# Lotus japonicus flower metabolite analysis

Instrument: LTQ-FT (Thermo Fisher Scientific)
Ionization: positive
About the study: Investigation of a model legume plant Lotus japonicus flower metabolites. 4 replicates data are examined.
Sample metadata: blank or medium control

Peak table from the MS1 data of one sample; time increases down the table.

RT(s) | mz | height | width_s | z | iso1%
2681 | 266.232 | 1.2e4 | 16 | - | -
2685 | 252.216 | 5.1e3 | 41 | - | -
2686 | 300.201 | 2.9e3 | 13 | - | -
2691 | 284.206 | 3.8e3 | 16 | - | -
2692 | 249.205 | 1.3e4 | 10 | - | -
2692 | 224.185 | 2.8e3 | 12 | - | -
2693 | 295.267 | 3.3e3 | 4 | - | -
2694 | 271.187 | 4.8e3 | 40 | - | -
2694 | 207.159 | 3.1e3 | 16 | - | -
2697 | 300.201 | 2.5e3 | 9 | - | -
2700 | 295.267 | 2.9e3 | 10 | - | -
2702 | 284.206 | 3.4e3 | 16 | - | -
2704 | 328.233 | 2.6e3 | 15 | - | -
2704 | 250.209 | 2.6e3 | 15 | - | -
2706 | 224.185 | 3.1e3 | 8 | - | -
2706 | 295.267 | 2.6e3 | 6 | - | -
2712 | 252.216 | 4.9e3 | 16 | - | -
2713 | 271.187 | 3.8e3 | 9 | - | -
2714 | 294.263 | 1.7e4 | 11 | 1 | 20
2714 | 224.185 | 3.0e3 | 12 | - | -
2715 | 328.233 | 3.2e3 | 10 | - | -
2718 | 284.206 | 3.5e3 | 7 | - | -
2719 | 207.159 | 2.9e3 | 21 | - | -
2725 | 284.206 | 3.8e3 | 8 | - | -
2726 | 295.267 | 3.3e3 | 17 | - | -
2728 | 224.185 | 2.8e3 | 12 | - | -
2732 | 271.188 | 5.1e3 | 18 | - | -
2733 | 284.207 | 3.5e3 | 11 | - | -
2733 | 300.201 | 3.2e3 | 18 | - | -
2734 | 284.206 | 3.9e3 | 17 | - | -
2739 | 294.263 | 1.8e4 | 10 | - | -
2739 | 1121.997 | 2.5e3 | 7 | - | -
2746 | 271.187 | 4.3e3 | 8 | - | -
2746 | 300.201 | 3.0e3 | 12 | - | -
2747 | 207.159 | 3.6e3 | 25 | - | -
2749 | 295.267 | 3.4e3 | 24 | - | -
2751 | 266.232 | 1.3e4 | 89 | - | -
2751 | 328.233 | 3.3e3 | 10 | - | -
2753 | 224.185 | 3.4e3 | 22 | - | -
2755 | 271.188 | 5.1e3 | 34 | - | -
2756 | 344.227 | 3.5e3 | 14 | - | -
2757 | 284.206 | 4.1e3 | 10 | - | -
2758 | 250.209 | 2.7e3 | 18 | - | -
2760 | 300.201 | 3.2e3 | 21 | - | -
2761 | 252.216 | 6.0e3 | 56 | - | -
2763 | 294.263 | 2.1e4 | 32 | - | -
2764 | 207.159 | 3.8e3 | 15 | - | -
2766 | 328.233 | 3.1e3 | 13 | - | -
2767 | 284.206 | 4.0e3 | 11 | - | -
2767 | 295.267 | 3.7e3 | 10 | - | -
2772 | 344.228 | 3.4e3 | 46 | - | -
2775 | 300.201 | 2.8e3 | 16 | - | -
2775 | 328.232 | 2.4e3 | 7 | - | -
2777 | 207.159 | 2.9e3 | 10 | - | -
2779 | 294.263 | 1.9e4 | 16 | - | -
2780 | 224.185 | 3.6e3 | 16 | - | -
2781 | 294.264 | 1.7e4 | 10 | - | -
2782 | 284.206 | 4.4e3 | 7 | - | -
2783 | 271.187 | 5.0e3 | 14 | - | -
2786 | 266.232 | 1.3e4 | 34 | - | -
2787 | 207.159 | 2.6e3 | 9 | - | -
2788 | 266.231 | 7.0e3 | 4 | - | -
2790 | 436.342 | 2.6e3 | 16 | - | -
2792 | 252.216 | 5.6e3 | 45 | - | -
2792 | 295.267 | 3.5e3 | 29 | - | -
2793 | 284.206 | 3.7e3 | 12 | - | -
2793 | 267.236 | 2.6e3 | 21 | - | -
2794 | 224.185 | 2.5e3 | 9 | - | -
2795 | 249.205 | 1.4e4 | 116 | 1 | 17
2799 | 294.263 | 1.7e4 | 10 | - | -
2800 | 388.254 | 2.9e3 | 33 | - | -
2801 | 284.206 | 4.5e3 | 38 | - | -
2803 | 207.159 | 2.7e3 | 23 | - | -
2809 | 271.187 | 5.0e3 | 20 | - | -
2809 | 300.201 | 2.9e3 | 17 | - | -
2811 | 224.185 | 2.7e3 | 15 | - | -
2819 | 294.263 | 2.0e4 | 48 | - | -
2819 | 271.187 | 6.1e3 | 5 | - | -
2821 | 224.185 | 2.8e3 | 13 | - | -
2822 | 249.205 | 1.4e4 | 18 | - | -
2822 | 295.267 | 3.3e3 | 18 | - | -
2828 | 224.185 | 2.5e3 | 8 | - | -
2828 | 250.209 | 2.4e3 | 24 | - | -
2829 | 344.228 | 3.4e3 | 22 | - | -
2833 | 300.201 | 3.3e3 | 40 | - | -
2836 | 284.206 | 3.8e3 | 11 | - | -
2838 | 266.232 | 1.3e4 | 71 | - | -
2842 | 271.188 | 5.4e3 | 39 | - | -
2842 | 252.216 | 4.9e3 | 29 | - | -
2842 | 224.185 | 2.7e3 | 31 | - | -
2845 | 1121.996 | 3.4e3 | 6 | - | -
2854 | 252.217 | 4.7e3 | 14 | - | -
2854 | 284.206 | 4.6e3 | 28 | - | -
2855 | 207.159 | 2.9e3 | 10 | - | -
2857 | 249.205 | 1.4e4 | 38 | - | -
2859 | 344.228 | 3.2e3 | 29 | - | -
2859 | 1321.986 | 2.7e3 | 12 | - | -
2871 | 249.205 | 1.2e4 | 8 | - | -
2872 | 224.185 | 2.6e3 | 4 | - | -
2873 | 271.188 | 4.9e3 | 20 | - | -
2873 | 295.267 | 3.5e3 | 8 | - | -
2876 | 224.185 | 2.5e3 | 8 | - | -
2877 | 294.263 | 1.9e4 | 92 | - | -
2877 | 284.206 | 4.0e3 | 25 | - | -
2877 | 328.233 | 3.9e3 | 111 | - | -
2877 | 300.201 | 2.8e3 | 14 | - | -
2878 | 344.228 | 3.6e3 | 130 | - | -
2887 | 252.216 | 5.1e3 | 37 | - | -
2887 | 295.267 | 3.2e3 | 17 | - | -
2891 | 271.187 | 5.7e3 | 66 | - | -
2894 | 295.267 | 3.2e3 | 7 | - | -
2894 | 300.201 | 2.8e3 | 11 | - | -
2895 | 224.185 | 3.4e3 | 21 | - | -
2896 | 328.232 | 2.8e3 | 11 | - | -
2899 | 284.206 | 3.8e3 | 25 | - | -
2902 | 300.201 | 3.0e3 | 16 | - | -
2911 | 328.233 | 3.1e3 | 66 | - | -
2912 | 252.216 | 4.0e3 | 17 | - | -
2912 | 250.209 | 2.4e3 | 10 | - | -
2917 | 249.205 | 1.3e4 | 35 | 1 | 15
2917 | 207.159 | 2.7e3 | 8 | - | -
2918 | 252.216 | 4.6e3 | 18 | - | -
2919 | 224.185 | 2.9e3 | 11 | - | -
2924 | 224.185 | 3.0e3 | 22 | - | -
2927 | 300.201 | 2.9e3 | 22 | - | -
2928 | 295.267 | 4.2e3 | 15 | - | -
2928 | 267.236 | 2.8e3 | 11 | - | -
2932 | 249.205 | 1.3e4 | 32 | - | -
2932 | 300.201 | 3.1e3 | 12 | - | -
2937 | 249.206 | 1.2e4 | 7 | 1 | 18
2937 | 252.216 | 4.8e3 | 14 | - | -
2938 | 284.206 | 4.6e3 | 38 | - | -
2944 | 224.185 | 2.9e3 | 10 | - | -
2949 | 300.201 | 3.1e3 | 20 | - | -
2949 | 1321.986 | 3.1e3 | 5 | - | -
2952 | 294.263 | 2.0e4 | 56 | 1 | 17
2964 | 271.187 | 4.8e3 | 15 | - | -
2964 | 284.206 | 3.7e3 | 17 | - | -
2964 | 300.201 | 3.2e3 | 15 | - | -
2966 | 328.233 | 3.9e3 | 28 | - | -
2970 | 252.216 | 4.3e3 | 10 | - | -
2971 | 271.187 | 4.1e3 | 5 | - | -
2972 | 266.232 | 1.3e4 | 10 | - | -
2972 | 224.185 | 3.4e3 | 21 | - | -
2976 | 266.232 | 1.2e4 | 11 | - | -
2979 | 295.267 | 3.5e3 | 5 | - | -
2982 | 252.216 | 3.8e3 | 10 | - | -
2986 | 249.205 | 1.3e4 | 29 | - | -
2988 | 266.232 | 1.3e4 | 12 | - | -
2988 | 328.233 | 3.5e3 | 4 | - | -
2988 | 300.201 | 3.4e3 | 14 | - | -
2991 | 284.206 | 3.7e3 | 19 | - | -
2992 | 224.185 | 2.7e3 | 16 | - | -
2993 | 271.188 | 5.7e3 | 26 | - | -
2994 | 249.205 | 1.4e4 | 7 | 1 | 15
2995 | 252.216 | 4.1e3 | 10 | - | -
2995 | 391.284 | 2.8e3 | 22 | 1 | 37
3006 | 1221.991 | 2.5e3 | 22 | 1 | 30
